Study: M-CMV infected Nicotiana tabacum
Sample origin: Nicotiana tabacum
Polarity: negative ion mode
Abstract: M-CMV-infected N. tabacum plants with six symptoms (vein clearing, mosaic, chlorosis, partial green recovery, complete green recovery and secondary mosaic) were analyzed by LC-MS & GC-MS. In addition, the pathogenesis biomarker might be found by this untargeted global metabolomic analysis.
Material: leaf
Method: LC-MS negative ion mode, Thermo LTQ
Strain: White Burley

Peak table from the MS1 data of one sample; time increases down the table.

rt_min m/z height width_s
4.95 838.7 7.5e2 3
4.95 431.3 6.8e2 5
4.95 664.4 6.6e2 6
4.95 457.4 6.5e2 2
4.95 392.7 5.9e2 4
4.96 591.3 1.5e3 4
4.96 674.6 8.1e2 5
4.96 518.5 7.8e2 3
4.96 743.4 7.3e2 16
4.96 456.7 6.6e2 8
4.96 502.4 6.3e2 12
4.97 624.5 7.5e2 5
4.97 555.4 6.2e2 6
4.97 507.5 2.6e3 6
4.97 357.4 2.1e3 4
4.97 569.4 1.6e3 3
4.97 563.4 1.1e3 2
4.97 671.5 9.0e2 10
4.97 504.5 8.6e2 8
4.97 690.6 7.9e2 9
4.97 589.4 6.8e2 5
4.97 455.3 6.6e2 11
4.97 729.4 6.0e2 3
4.98 381.2 2.1e3 2
4.98 236.2 1.8e3 2
4.98 272.7 1.4e3 10
4.98 374.4 7.4e2 6
4.98 303.3 7.4e2 8
4.98 719.3 6.9e2 4
4.99 551.1 1.2e3 5
4.99 861.4 1.1e3 3
4.99 386.9 1.0e3 11
4.99 721.1 7.2e2 2
4.99 957.4 6.1e2 5
4.99 336.4 5.8e2 3
4.99 821.4 5.7e2 4
5.00 323.3 4.1e3 2
5.00 595.4 1.7e3 2
5.00 286.6 7.7e2 3
5.00 689.7 6.9e2 4
